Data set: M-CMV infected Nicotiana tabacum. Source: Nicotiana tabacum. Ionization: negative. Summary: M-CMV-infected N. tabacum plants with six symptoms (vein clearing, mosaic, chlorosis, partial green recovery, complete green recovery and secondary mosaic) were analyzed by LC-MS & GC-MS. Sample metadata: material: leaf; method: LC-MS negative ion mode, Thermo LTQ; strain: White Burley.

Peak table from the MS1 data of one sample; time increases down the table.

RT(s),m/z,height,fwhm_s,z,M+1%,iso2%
264,601.4,7.9e2,6,-,-,-
264,346.3,7.2e2,6,-,-,-
264,534.3,6.9e2,5,-,-,-
264,365.1,3.5e3,2,1,35,-
264,681.4,3.1e3,1,1,38,-
264,318.9,2.1e3,3,-,-,-
264,367.1,1.9e3,2,-,-,-
264,725.5,1.8e3,3,-,-,-
264,540.6,1.6e3,4,-,-,-
264,723.3,1.1e3,15,-,-,-
264,391.2,1.1e3,6,-,-,-
264,565.2,1.1e3,4,-,-,-
264,431.3,9.3e2,5,-,-,-
264,629.6,9.0e2,3,-,-,-
264,991.7,8.9e2,3,-,-,-
264,901.4,7.1e2,2,-,-,-
264,625.3,7.0e2,4,-,-,-
265,435.2,4.7e3,2,1,20,-
265,457.1,2.0e3,3,-,-,-
265,359.1,1.6e3,11,-,-,-
265,392.2,1.5e3,2,-,-,-
265,409.2,1.4e3,4,1,41,-
265,319.4,1.3e3,5,-,-,-
265,498.3,9.8e2,3,-,-,-
265,559.2,9.7e2,3,-,-,-
265,669.3,8.6e2,5,-,-,-
265,393.1,8.6e2,4,-,-,-
265,450.2,8.6e2,4,-,-,-
265,497.3,8.2e2,11,-,-,-
265,532.7,8.0e2,4,-,-,-
265,808.9,7.8e2,7,-,-,-
265,747.5,7.0e2,3,-,-,-
265,581.2,6.9e2,7,-,-,-
265,341.1,1.8e3,2,-,-,-
265,671.6,1.2e3,2,1,52,-
265,849.6,9.8e2,3,-,-,-
265,473.3,7.7e2,7,-,-,-
265,487.2,7.6e2,15,-,-,-
265,522.5,6.8e2,11,-,-,-
266,825.6,1.1e3,4,-,-,-
266,537.5,9.5e2,6,-,-,-
266,374.9,8.4e2,3,-,-,-
266,689.4,8.1e2,7,-,-,-
266,847.4,8.0e2,5,1,65,-
266,418.6,7.9e2,2,-,-,-
266,510.5,7.6e2,8,-,-,-
266,317.4,1.1e3,5,-,-,-
266,239.2,9.9e2,5,-,-,-
266,571.5,7.4e2,2,-,-,-
266,659.4,6.8e2,3,-,-,-
267,314.4,1.2e3,9,-,-,-
267,277.2,1.2e3,3,-,-,-
267,454.5,1.1e3,5,-,-,-
267,507.1,8.6e2,4,-,-,-
267,518.7,7.2e2,3,-,-,-
267,562.8,6.8e2,3,-,-,-
267,569.0,2.1e3,4,1,43,-
267,390.3,1.1e3,5,-,-,-
267,568.4,9.1e2,4,-,-,-
267,553.2,8.3e2,3,-,-,-
267,433.3,7.0e2,9,-,-,-
267,363.2,6.9e2,6,-,-,-
267,364.2,6.9e2,4,-,-,-
268,465.3,1.8e3,2,-,-,-
268,232.1,1.4e3,4,-,-,-
268,410.8,1.1e3,6,-,-,-
268,335.0,1.0e3,3,-,-,-
268,481.2,7.6e2,10,-,-,-
268,609.3,7.4e2,4,-,-,-
268,541.9,7.2e2,5,-,-,-
268,437.2,2.1e3,2,1,35,-
268,375.3,1.8e3,2,-,-,-
268,362.2,1.7e3,2,-,-,-
268,301.2,1.3e3,8,-,-,-
268,660.2,1.1e3,2,-,-,-
268,377.3,1.0e3,3,-,-,-
268,502.9,9.2e2,4,-,-,-
268,414.4,8.6e2,7,-,-,-
268,412.3,8.5e2,4,-,-,-
268,475.4,8.4e2,3,-,-,-
268,386.4,8.0e2,7,-,-,-
268,571.1,7.7e2,6,-,-,-
268,542.5,7.3e2,9,-,-,-
268,662.5,7.2e2,14,-,-,-
268,393.3,7.1e2,6,-,-,-
268,749.6,7.0e2,5,-,-,-
269,721.1,1.3e3,3,-,-,-
269,643.3,8.5e2,7,-,-,-
269,686.2,6.9e2,5,-,-,-
269,395.2,2.3e3,4,1,33,-
269,415.2,9.1e2,3,-,-,-
269,448.3,8.2e2,7,-,-,-
269,348.5,8.2e2,5,-,-,-
269,370.5,8.0e2,5,-,-,-
269,541.3,7.7e2,8,-,-,-
269,606.3,7.4e2,4,-,-,-
270,307.3,2.9e3,3,1,26,-
270,305.2,1.8e3,3,-,-,-
270,447.3,1.7e3,3,-,-,-
270,434.6,9.9e2,4,-,-,-
270,520.5,9.3e2,8,-,-,-
270,641.0,7.8e2,7,1,65,-
270,407.1,7.7e2,11,-,-,-
270,493.4,7.2e2,3,-,-,-
270,435.4,2.3e3,3,-,-,-
270,573.4,2.1e3,2,1,46,29
270,519.4,1.5e3,9,-,-,-
270,287.1,1.4e3,3,-,-,-
270,478.5,1.1e3,6,-,-,-
270,248.1,1.0e3,2,-,-,-
270,306.3,7.9e2,9,-,-,-
270,477.4,7.5e2,8,-,-,-
270,420.8,6.9e2,3,-,-,-
270,374.3,6.8e2,9,-,-,-
271,498.9,1.5e3,4,1,43,-
271,286.5,1.0e3,8,-,-,-
271,567.9,9.3e2,4,-,-,-
271,631.2,8.6e2,9,-,-,-
271,561.4,8.3e2,4,-,-,-
271,546.6,8.3e2,7,-,-,-
271,397.0,7.8e2,11,-,-,-
271,500.9,7.7e2,5,-,-,-
271,409.2,2.3e3,2,1,32,-
271,470.5,1.4e3,2,-,-,-
271,469.4,1.2e3,2,-,-,-
271,713.2,1.1e3,2,1,44,-
271,530.8,9.2e2,5,-,-,-
271,584.6,8.4e2,3,-,-,-
272,465.3,2.5e3,3,-,-,-
272,621.4,1.7e3,2,-,-,-
272,96.1,1.1e3,13,-,-,-
272,252.0,9.5e2,9,-,-,-
272,547.3,9.2e2,3,1,46,-
272,320.0,9.1e2,3,-,-,-
272,507.3,8.7e2,5,-,-,-
272,292.2,8.5e2,7,-,-,-
272,404.3,7.6e2,8,-,-,-
272,496.5,7.1e2,15,-,-,-
272,643.6,1.0e3,5,-,-,-
272,390.6,9.6e2,10,-,-,-
272,387.1,7.9e2,10,-,-,-
272,368.1,6.8e2,4,-,-,-
273,473.1,2.7e3,2,1,28,-
273,333.2,2.5e3,2,-,-,-
273,285.3,1.7e3,6,-,-,-
273,418.7,1.2e3,8,-,-,-
273,472.4,8.9e2,2,-,-,-
273,310.4,3.9e3,3,-,-,-
273,307.2,3.3e3,2,-,-,-
273,343.3,2.3e3,3,1,33,-
273,356.8,2.1e3,9,-,-,-
273,277.2,1.4e3,3,-,-,-
273,460.3,1.2e3,2,-,-,-
273,369.0,9.6e2,3,-,-,-
273,405.4,8.7e2,3,-,-,-
273,605.2,8.4e2,10,-,-,-
273,532.1,8.3e2,4,-,-,-
273,392.8,7.4e2,9,-,-,-
273,403.1,7.3e2,13,-,-,-
273,479.5,7.2e2,7,-,-,-
273,428.5,6.9e2,5,-,-,-
274,334.9,1.3e3,3,-,-,-
274,801.4,9.3e2,5,-,-,-
274,589.3,9.3e2,9,-,-,-
274,724.5,8.8e2,2,-,-,-
274,339.2,7.2e2,8,-,-,-
274,268.2,6.9e2,20,-,-,-
274,272.3,6.8e2,3,-,-,-
274,738.8,6.7e2,5,-,-,-
274,178.1,1.6e3,3,-,-,-
274,372.7,1.4e3,5,-,-,-
274,359.2,1.3e3,3,-,-,-
274,452.5,9.7e2,4,-,-,-
274,537.5,9.6e2,4,1,56,-
274,540.6,8.7e2,9,-,-,-
274,349.4,8.2e2,5,-,-,-
274,484.9,7.9e2,16,-,-,-
274,833.2,7.5e2,4,-,-,-
274,673.1,7.1e2,2,-,-,-
275,323.2,2.2e3,2,-,-,-
275,568.4,1.9e3,1,-,-,-
275,349.0,1.5e3,4,-,-,-
275,372.9,1.4e3,20,-,-,-
275,524.3,1.3e3,4,-,-,-
275,483.2,1.3e3,3,1,51,-
275,206.2,1.0e3,7,-,-,-
275,570.1,8.6e2,6,-,-,-
275,377.3,8.3e2,5,-,-,-
275,585.6,8.0e2,12,-,-,-
275,357.2,2.6e3,3,1,34,-
275,715.2,1.9e3,2,-,-,-
275,344.9,1.2e3,2,-,-,-
275,522.7,1.1e3,3,-,-,-
275,453.4,8.3e2,7,-,-,-
275,543.7,6.8e2,10,-,-,-
276,348.3,1.1e3,7,-,-,-
276,371.1,1.1e3,8,-,-,-
276,423.0,1.0e3,8,-,-,-
276,434.4,9.8e2,4,-,-,-
276,714.1,7.2e2,8,-,-,-
